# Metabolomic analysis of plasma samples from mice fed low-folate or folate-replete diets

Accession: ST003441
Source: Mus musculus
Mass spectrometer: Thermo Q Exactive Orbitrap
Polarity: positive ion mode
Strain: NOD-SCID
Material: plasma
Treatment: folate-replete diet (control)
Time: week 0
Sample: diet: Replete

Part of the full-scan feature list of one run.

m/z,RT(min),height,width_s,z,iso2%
194.085,19.91,4.2e5,81,-,-
156.077,19.91,1.7e5,73,-,-
311.945,19.91,1.5e5,42,-,-
119.040,19.91,1.1e5,71,-,-
112.087,19.93,6.4e5,126,-,-
215.094,19.93,1.6e5,78,-,-
135.096,19.93,1.5e5,6,-,-
378.900,19.93,1.2e5,46,-,-
174.001,19.93,1.0e5,62,-,-
256.984,19.93,7.9e4,42,-,-
374.903,19.95,3.9e5,52,-,-
383.217,19.95,2.9e5,96,-,-
193.095,19.95,2.5e5,47,-,-
194.118,19.95,2.4e5,93,-,-
213.095,19.95,2.4e5,8,-,-
198.001,19.95,2.0e5,52,-,-
452.881,19.95,1.7e5,40,-,-
438.841,19.95,1.4e5,57,-,-
235.913,19.95,1.0e5,105,-,-
273.960,19.95,1.0e5,51,-,-
133.086,19.95,9.8e4,117,-,-
144.066,19.95,9.1e4,82,-,-
422.866,19.95,7.9e4,63,-,-
104.071,19.97,3.4e5,70,-,-
162.929,19.97,1.2e5,65,-,-
113.071,19.97,1.0e5,111,-,-
1058.070,27.00,8.2e4,1,-,-
1084.278,27.06,7.8e4,2,-,-
1083.921,27.10,7.7e4,1,-,-
1078.968,27.15,7.4e4,2,-,-
1065.240,27.27,8.2e4,2,-,-
1081.591,27.27,7.5e4,2,-,-
1067.876,27.33,8.9e4,2,-,-
1079.187,27.35,9.3e4,1,-,-
1046.909,27.36,8.4e4,1,-,-
1086.117,27.36,7.7e4,2,-,-
1097.279,27.37,8.4e4,2,-,-
1086.512,27.38,1.0e5,1,-,-
1096.184,27.40,8.9e4,2,-,-
1084.144,27.41,7.9e4,3,-,-
1068.787,27.42,8.0e4,3,-,-
1075.589,27.42,7.6e4,2,-,-
1076.318,27.42,7.3e4,4,-,-
1089.534,27.43,9.7e4,2,-,-
1089.650,27.43,8.4e4,2,-,-
1091.533,27.44,8.3e4,6,-,-
1081.085,27.44,8.1e4,2,-,-
1089.406,27.44,1.4e5,2,-,-
1048.501,27.45,8.1e4,2,-,-
1050.993,27.45,7.3e4,5,-,-
1086.620,27.45,7.4e4,2,-,-
1080.606,27.46,8.6e4,3,-,-
1067.319,27.46,7.9e4,2,-,-
1033.984,27.46,7.5e4,2,-,-
1089.535,27.47,1.1e5,2,-,-
1074.776,27.47,7.5e4,2,-,-
1044.574,27.47,1.2e5,1,-,-
1094.779,27.47,8.7e4,2,-,-
1088.032,27.48,1.1e5,2,-,-
1097.387,27.48,9.6e4,3,-,-
1090.035,27.48,9.2e4,4,-,-
1071.968,27.49,8.1e4,4,-,-
1064.581,27.49,8.8e4,2,-,-
1093.673,27.49,8.1e4,2,-,-
1062.941,27.49,8.6e4,3,-,-
1061.845,27.50,7.5e4,3,-,-
1033.975,27.51,9.5e4,2,-,-
1045.537,27.51,9.0e4,2,-,-
1056.064,27.51,8.5e4,1,-,-
1095.015,27.51,7.6e4,2,2,-
1015.357,27.52,1.1e5,2,-,-
1091.783,27.52,1.0e5,1,-,-
1074.333,27.52,8.2e4,3,-,-
1069.489,27.53,1.3e5,2,-,-
1070.985,27.53,8.0e4,1,-,-
1050.808,27.53,7.8e4,2,-,-
1068.042,27.53,8.1e4,3,-,-
1097.225,27.54,8.2e4,2,-,-
1059.990,27.54,7.7e4,2,-,-
1007.596,27.54,7.7e4,2,-,-
1094.525,27.54,7.4e4,2,-,-
1093.011,27.55,1.2e5,1,-,-
1014.078,27.55,8.7e4,2,-,-
1049.452,27.55,1.1e5,2,-,-
1091.779,27.55,7.5e4,2,-,-
1008.394,27.56,8.0e4,3,-,-
1089.535,27.56,1.3e5,2,-,-
1091.529,27.57,1.3e5,2,-,-
1082.700,27.57,1.1e5,2,-,-
1092.283,27.57,1.0e5,4,-,-
1031.790,27.57,9.6e4,2,-,-
1021.301,27.57,9.2e4,2,-,-
1046.467,27.57,9.1e4,2,-,-
1050.336,27.57,8.0e4,2,-,-
1070.170,27.57,7.7e4,4,-,-
1015.815,27.57,1.2e5,2,-,-
1062.339,27.57,1.1e5,2,-,-
1075.950,27.57,8.8e4,3,-,-
1073.895,27.57,8.2e4,2,-,-
1072.789,27.57,7.4e4,2,-,-
